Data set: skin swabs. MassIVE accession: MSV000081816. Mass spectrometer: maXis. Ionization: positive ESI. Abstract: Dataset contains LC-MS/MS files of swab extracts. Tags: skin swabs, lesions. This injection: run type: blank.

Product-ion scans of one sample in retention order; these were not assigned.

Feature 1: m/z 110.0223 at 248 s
89.5062 | 34; 97.5164 | 19; 98.0152 | 17; 98.5122 | 100; 99.9460 | 16; 110.0220 | 24

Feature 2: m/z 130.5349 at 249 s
90.9833 | 34; 111.0187 | 100; 113.9622 | 53

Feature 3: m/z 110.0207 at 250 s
77.9987 | 41; 87.0069 | 81; 91.0530 | 34; 98.9406 | 38; 99.0136 | 60; 110.0230 | 100

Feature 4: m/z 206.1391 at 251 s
102.0561 | 11; 170.1199 | 19; 188.1337 | 16; 189.1273 | 6; 206.1411 | 100

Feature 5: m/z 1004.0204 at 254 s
84.0605 | 25; 157.0861 | 43; 228.1171 | 29; 229.1146 | 32; 284.1640 | 32; 286.9805 | 39; 292.0536 | 25; 579.8163 | 25; 615.0261 | 29; 883.9375 | 26
943.9799 | 85; 944.0098 | 100; 945.0317 | 47; 1002.0430 | 56

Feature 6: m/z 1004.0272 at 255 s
228.1198 | 15; 241.1362 | 9; 490.7251 | 10; 632.3423 | 12; 710.5479 | 23; 739.3417 | 12; 817.3833 | 12; 842.5749 | 15; 886.4409 | 10; 922.0360 | 12
943.9887 | 100; 944.7133 | 13; 945.0105 | 14; 1001.2430 | 40

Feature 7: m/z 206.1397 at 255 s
170.1196 | 16; 187.1292 | 6; 188.1283 | 35; 206.1420 | 100

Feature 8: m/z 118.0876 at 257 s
117.9627 | 13; 118.0894 | 100; 118.3814 | 3

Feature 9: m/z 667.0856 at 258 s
227.9328 | 12; 248.0315 | 14; 256.9757 | 11; 264.9284 | 9; 295.9438 | 12; 315.0461 | 14; 349.8794 | 12; 467.0391 | 8; 487.0427 | 13; 540.0055 | 11
566.8538 | 13; 621.9656 | 11; 622.0237 | 100; 623.0347 | 34

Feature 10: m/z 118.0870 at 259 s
112.9552 | 11; 118.0859 | 100

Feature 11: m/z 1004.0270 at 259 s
121.0885 | 9; 310.0509 | 9; 333.9931 | 7; 384.8336 | 10; 393.0650 | 12; 407.1035 | 12; 558.6414 | 8; 621.3301 | 10; 917.5386 | 12; 943.9890 | 100
944.9755 | 7; 945.0165 | 13; 948.0320 | 8; 1001.8096 | 20

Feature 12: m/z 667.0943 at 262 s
115.0377 | 11; 196.0940 | 10; 318.0126 | 12; 361.9013 | 13; 422.7130 | 10; 476.0010 | 10; 483.3874 | 19; 529.7466 | 10; 538.8436 | 15; 540.0023 | 35
541.0054 | 12; 622.0311 | 100; 623.0472 | 15; 665.1187 | 10

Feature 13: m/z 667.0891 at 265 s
225.9292 | 38; 228.1241 | 19; 229.9209 | 26; 231.0306 | 23; 380.0247 | 28; 535.1396 | 23; 576.1629 | 24; 616.0745 | 22; 619.9664 | 19; 622.0302 | 100
623.0336 | 29; 624.0314 | 24; 652.4374 | 20; 656.4151 | 25

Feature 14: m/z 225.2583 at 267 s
85.1048 | 60; 97.9695 | 34; 131.0020 | 50; 141.9608 | 100; 155.9718 | 45; 178.9032 | 8; 181.9487 | 49; 183.0318 | 43; 208.0180 | 37

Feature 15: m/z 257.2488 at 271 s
117.0914 | 20; 125.0977 | 13; 149.0437 | 12; 187.1678 | 22; 195.1327 | 16; 196.1412 | 3; 196.9825 | 14; 210.1241 | 20; 212.9272 | 10; 233.0338 | 10
257.2479 | 100

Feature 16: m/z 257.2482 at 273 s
80.9495 | 14; 99.1187 | 16; 101.0572 | 12; 117.0917 | 12; 131.1081 | 11; 158.1181 | 14; 168.1372 | 6; 195.1959 | 13; 238.2473 | 13; 240.2398 | 12
257.2513 | 100

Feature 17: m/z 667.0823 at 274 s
228.1196 | 33; 243.1820 | 17; 250.1823 | 19; 266.8681 | 19; 274.9324 | 30; 280.0636 | 25; 290.9877 | 19; 393.9681 | 19; 545.7406 | 17; 621.9758 | 25
622.0351 | 100; 623.0306 | 61; 624.0354 | 19; 626.6346 | 18

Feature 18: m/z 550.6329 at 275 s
97.9926 | 2; 170.8600 | 2; 256.8239 | 2; 257.0035 | 3; 284.9264 | 2; 298.3555 | 7; 299.3479 | 2; 316.8074 | 2; 421.1206 | 2; 494.7512 | 3
511.2691 | 3; 530.5102 | 3; 547.3936 | 2; 550.6273 | 100

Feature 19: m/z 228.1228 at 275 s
97.1022 | 27; 182.0026 | 8; 186.9771 | 3; 204.9644 | 17; 228.1240 | 100

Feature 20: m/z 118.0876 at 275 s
98.5107 | 12; 118.0862 | 100

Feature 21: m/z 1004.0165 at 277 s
221.1023 | 20; 226.1066 | 33; 296.0879 | 23; 316.8881 | 22; 627.7667 | 17; 666.5898 | 18; 768.4164 | 23; 802.9788 | 21; 831.8401 | 17; 943.9894 | 100
944.1179 | 15; 945.0030 | 38; 945.9988 | 17; 999.0051 | 21

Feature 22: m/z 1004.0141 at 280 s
366.8344 | 15; 377.9584 | 16; 438.2009 | 13; 470.2714 | 21; 473.0266 | 15; 639.8463 | 19; 656.7710 | 14; 782.4974 | 12; 814.6061 | 12; 922.9976 | 13
943.9860 | 100; 944.9790 | 13; 951.4636 | 15; 963.1403 | 14

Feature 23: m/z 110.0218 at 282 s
84.1201 | 6; 89.5075 | 100; 98.5143 | 46

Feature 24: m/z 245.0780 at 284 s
123.1251 | 41; 245.0760 | 100

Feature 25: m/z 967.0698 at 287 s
313.1515 | 6; 433.9419 | 6; 447.1989 | 5; 450.0012 | 5; 677.9844 | 6; 767.3436 | 6; 773.9851 | 7; 790.0029 | 11; 791.0602 | 8; 841.9865 | 5
849.8139 | 5; 922.0099 | 100; 923.0061 | 32; 924.0165 | 5

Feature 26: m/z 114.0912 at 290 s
113.9626 | 37; 114.0937 | 100

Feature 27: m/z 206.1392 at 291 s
102.0601 | 12; 103.0786 | 6; 121.0245 | 7; 125.8800 | 2; 170.1235 | 10; 172.0925 | 10; 181.9602 | 3; 206.1415 | 100

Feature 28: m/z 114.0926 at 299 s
113.9657 | 60; 114.0916 | 100

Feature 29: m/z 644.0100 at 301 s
240.0933 | 18; 287.1754 | 26; 347.1672 | 24; 477.1413 | 24; 498.0956 | 28; 518.9613 | 23; 520.7529 | 31; 528.6611 | 15; 531.0717 | 18; 547.0296 | 36
567.0655 | 25; 583.8225 | 28; 610.3247 | 18; 644.0112 | 100

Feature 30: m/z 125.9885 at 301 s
84.9594 | 100; 116.9807 | 22; 125.9863 | 75
